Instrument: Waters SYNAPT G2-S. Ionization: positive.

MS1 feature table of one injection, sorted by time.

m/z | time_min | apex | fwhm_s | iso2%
181.932 | 0.39 | 4.9e2 | 15 | -
282.223 | 0.45 | 2.6e2 | 17 | -
171.149 | 0.66 | 1.2e3 | 33 | -
143.041 | 0.66 | 6.1e2 | 12 | -
197.091 | 0.78 | 1.6e3 | 20 | -
168.114 | 0.78 | 1.6e3 | 20 | -
186.076 | 0.78 | 1.3e3 | 16 | -
258.980 | 0.86 | 8.0e2 | 28 | -
224.067 | 0.92 | 1.2e3 | 16 | -
235.080 | 0.92 | 1.1e3 | 23 | -
173.961 | 0.92 | 8.1e2 | 16 | -
350.123 | 0.92 | 8.0e2 | 20 | -
199.961 | 0.92 | 5.4e2 | 16 | -
145.966 | 0.92 | 5.1e2 | 20 | -
271.106 | 0.92 | 4.3e2 | 28 | -
131.951 | 0.92 | 4.3e2 | 20 | -
170.117 | 0.92 | 3.0e2 | 31 | -
197.006 | 1.00 | 1.1e3 | 16 | -
330.998 | 1.00 | 1.0e3 | 13 | -
124.991 | 1.00 | 8.4e2 | 16 | -
194.960 | 1.00 | 8.3e2 | 16 | -
230.082 | 1.00 | 8.0e2 | 16 | -
186.991 | 1.00 | 5.6e2 | 20 | -
156.988 | 1.00 | 3.7e2 | 20 | -
168.029 | 1.06 | 1.5e3 | 20 | -
236.017 | 1.06 | 1.4e3 | 15 | -
298.057 | 1.06 | 7.7e2 | 20 | -
354.129 | 1.06 | 6.1e2 | 16 | -
261.088 | 1.06 | 4.2e2 | 20 | -
164.108 | 1.06 | 3.8e2 | 20 | -
211.108 | 1.14 | 1.6e3 | 20 | -
325.053 | 1.14 | 1.2e3 | 20 | -
163.087 | 1.14 | 8.7e2 | 15 | -
226.108 | 1.14 | 7.7e2 | 20 | -
230.139 | 1.14 | 7.2e2 | 15 | -
143.034 | 1.14 | 6.8e2 | 48 | -
227.140 | 1.14 | 6.6e2 | 16 | -
275.124 | 1.14 | 6.5e2 | 16 | -
119.090 | 1.14 | 4.8e2 | 15 | -
126.971 | 1.14 | 4.3e2 | 36 | -
406.095 | 1.14 | 3.7e2 | 28 | -
367.063 | 1.19 | 1.3e3 | 20 | -
288.119 | 1.19 | 1.2e3 | 16 | -
270.109 | 1.19 | 1.2e3 | 16 | -
267.078 | 1.19 | 9.9e2 | 16 | -
187.127 | 1.19 | 3.9e2 | 41 | -
115.967 | 1.19 | 3.4e2 | 33 | -
311.124 | 1.25 | 1.6e3 | 24 | -
222.037 | 1.25 | 1.1e3 | 15 | -
144.992 | 1.25 | 6.1e2 | 36 | -
193.930 | 1.25 | 4.2e2 | 44 | -
225.098 | 1.25 | 4.1e2 | 16 | -
185.092 | 1.33 | 1.5e3 | 16 | -
136.062 | 1.33 | 1.4e3 | 16 | -
253.116 | 1.33 | 1.3e3 | 20 | -
185.042 | 1.33 | 8.2e2 | 24 | -
385.190 | 1.33 | 5.6e2 | 16 | -
190.934 | 1.33 | 3.6e2 | 28 | -
217.017 | 1.39 | 1.3e3 | 16 | -
136.049 | 1.39 | 1.1e3 | 16 | -
149.023 | 1.39 | 1.1e3 | 31 | -
143.002 | 1.39 | 7.5e2 | 16 | -
148.039 | 1.46 | 1.1e3 | 16 | -
140.082 | 1.46 | 6.5e2 | 12 | -
159.957 | 1.46 | 5.9e2 | 35 | -
112.076 | 1.52 | 1.3e3 | 20 | -
195.912 | 1.52 | 1.0e3 | 36 | -
141.959 | 1.52 | 6.0e2 | 31 | -
157.097 | 1.52 | 5.1e2 | 23 | -
242.012 | 1.52 | 4.9e2 | 16 | -
158.081 | 1.52 | 4.1e2 | 28 | -
215.103 | 1.60 | 1.5e3 | 16 | -
129.014 | 1.60 | 1.3e3 | 12 | -
155.082 | 1.60 | 1.0e3 | 25 | -
159.065 | 1.60 | 9.5e2 | 20 | -
413.265 | 1.60 | 6.0e2 | 48 | -
301.051 | 1.60 | 4.5e2 | 31 | -
165.041 | 1.60 | 4.1e2 | 16 | -
139.989 | 1.60 | 2.8e2 | 28 | -
161.071 | 1.66 | 1.0e3 | 15 | -
223.056 | 1.66 | 8.8e2 | 12 | -
191.082 | 1.72 | 1.5e3 | 24 | -
219.081 | 1.72 | 8.0e2 | 16 | -
211.072 | 1.80 | 1.6e3 | 15 | -
167.082 | 1.80 | 8.8e2 | 20 | -
241.068 | 1.85 | 1.6e3 | 24 | -
166.050 | 1.85 | 1.6e3 | 13 | -
358.108 | 1.85 | 1.5e3 | 25 | -
100.076 | 1.85 | 1.2e3 | 20 | -
297.093 | 1.93 | 1.5e3 | 29 | -
179.081 | 1.93 | 1.3e3 | 25 | -
286.072 | 1.93 | 1.2e3 | 37 | -
291.134 | 1.93 | 1.2e3 | 25 | -
293.150 | 1.93 | 1.1e3 | 20 | -
413.104 | 1.93 | 9.4e2 | 29 | -
415.120 | 1.93 | 8.4e2 | 37 | -
216.102 | 1.99 | 1.6e3 | 33 | -
266.102 | 1.99 | 1.6e3 | 42 | -
121.065 | 1.99 | 1.5e3 | 60 | -
293.111 | 1.99 | 1.5e3 | 25 | -
292.119 | 1.99 | 1.5e3 | 20 | -
110.060 | 1.99 | 1.4e3 | 25 | -
183.064 | 1.99 | 1.4e3 | 22 | -
216.067 | 1.99 | 1.3e3 | 29 | -
276.123 | 1.99 | 1.3e3 | 45 | -
308.150 | 1.99 | 1.3e3 | 41 | -
267.084 | 1.99 | 1.3e3 | 25 | -
250.071 | 1.99 | 1.2e3 | 25 | -
280.118 | 1.99 | 1.1e3 | 34 | -
199.095 | 1.99 | 1.1e3 | 45 | -
252.123 | 2.08 | 1.4e3 | 33 | -
205.048 | 2.08 | 9.7e2 | 29 | -
293.115 | 2.13 | 1.6e3 | 42 | -
145.102 | 2.13 | 1.5e3 | 44 | -
218.117 | 2.13 | 1.4e3 | 29 | -
260.128 | 2.19 | 1.6e3 | 37 | -
181.086 | 2.19 | 1.3e3 | 49 | -
343.136 | 2.19 | 1.2e3 | 29 | -
286.108 | 2.19 | 1.2e3 | 37 | -
121.101 | 2.19 | 1.2e3 | 49 | -
221.118 | 2.27 | 9.1e2 | 36 | -
290.138 | 2.33 | 1.3e3 | 53 | -
353.157 | 2.33 | 1.3e3 | 25 | -
153.091 | 2.33 | 1.0e3 | 36 | -
209.080 | 2.41 | 1.6e3 | 49 | -
243.112 | 2.41 | 1.5e3 | 29 | -
251.090 | 2.41 | 1.4e3 | 57 | -
283.151 | 2.41 | 1.4e3 | 29 | -
207.138 | 2.41 | 1.4e3 | 25 | -
322.128 | 2.41 | 1.4e3 | 24 | -
189.126 | 2.41 | 1.3e3 | 28 | -
293.136 | 2.41 | 1.2e3 | 81 | -
265.142 | 2.41 | 9.7e2 | 40 | -
351.142 | 2.41 | 8.1e2 | 24 | -
135.044 | 2.41 | 8.0e2 | 29 | -
331.135 | 2.47 | 1.0e3 | 32 | -
301.076 | 2.47 | 8.5e2 | 40 | -
147.117 | 2.47 | 7.7e2 | 65 | -
245.078 | 2.55 | 1.0e3 | 20 | -
195.101 | 2.55 | 8.5e2 | 37 | -
273.130 | 2.55 | 8.4e2 | 28 | -
297.130 | 2.55 | 8.3e2 | 17 | -
469.201 | 2.55 | 6.1e2 | 20 | -
273.074 | 2.61 | 9.1e2 | 32 | -
175.076 | 2.61 | 8.4e2 | 20 | -
275.089 | 2.61 | 7.2e2 | 40 | -
217.085 | 2.61 | 5.3e2 | 24 | -
173.133 | 2.67 | 1.2e3 | 28 | -
109.102 | 2.67 | 7.4e2 | 24 | -
315.129 | 2.67 | 7.3e2 | 37 | -
161.060 | 2.75 | 1.6e3 | 49 | -
131.086 | 2.75 | 1.2e3 | 77 | -
256.096 | 2.81 | 3.1e2 | 32 | -
161.133 | 2.89 | 6.1e2 | 49 | -
143.086 | 2.89 | 4.0e2 | 44 | -
219.175 | 2.89 | 3.3e2 | 65 | -
307.115 | 2.94 | 1.6e3 | 32 | -
284.091 | 2.94 | 1.6e3 | 13 | -
295.189 | 2.94 | 1.4e3 | 20 | -
325.163 | 2.94 | 7.3e2 | 41 | -
321.130 | 2.94 | 6.4e2 | 15 | -
187.112 | 2.94 | 5.1e2 | 48 | -
343.135 | 2.94 | 3.8e2 | 25 | -
233.080 | 2.94 | 3.4e2 | 40 | -
453.208 | 3.02 | 9.2e2 | 17 | -
136.048 | 3.02 | 5.5e2 | 36 | -
304.154 | 3.02 | 4.8e2 | 20 | -
261.130 | 3.02 | 4.5e2 | 53 | -
280.115 | 3.02 | 4.3e2 | 33 | -
309.167 | 3.08 | 1.1e3 | 68 | -
299.137 | 3.08 | 9.7e2 | 48 | -
272.091 | 3.08 | 7.7e2 | 36 | -
218.079 | 3.14 | 1.4e3 | 20 | -
167.070 | 3.14 | 1.4e3 | 41 | -
279.158 | 3.14 | 1.2e3 | 60 | -
223.060 | 3.14 | 1.1e3 | 32 | -
297.167 | 3.14 | 6.1e2 | 48 | -
265.074 | 3.14 | 5.0e2 | 32 | -
221.154 | 3.14 | 4.7e2 | 68 | -
122.028 | 3.14 | 4.3e2 | 35 | -
421.108 | 3.14 | 4.2e2 | 56 | -
116.975 | 3.14 | 4.2e2 | 76 | -
293.110 | 3.14 | 4.1e2 | 20 | -
445.167 | 3.22 | 1.3e3 | 41 | -
251.161 | 3.22 | 1.2e3 | 23 | -
253.141 | 3.22 | 1.1e3 | 41 | -
232.097 | 3.22 | 7.5e2 | 16 | -
204.065 | 3.22 | 6.2e2 | 20 | -
219.137 | 3.22 | 6.1e2 | 48 | -
189.164 | 3.22 | 5.3e2 | 21 | -
109.102 | 3.22 | 5.0e2 | 40 | -
110.009 | 3.22 | 4.6e2 | 51 | -
125.986 | 3.28 | 1.4e3 | 56 | -
367.134 | 3.28 | 1.4e3 | 20 | -
207.138 | 3.28 | 1.1e3 | 16 | -
275.088 | 3.28 | 9.3e2 | 20 | -
208.944 | 3.28 | 7.9e2 | 60 | -
386.121 | 3.28 | 6.5e2 | 16 | -
123.117 | 3.28 | 6.1e2 | 28 | -
233.153 | 3.28 | 6.0e2 | 48 | -
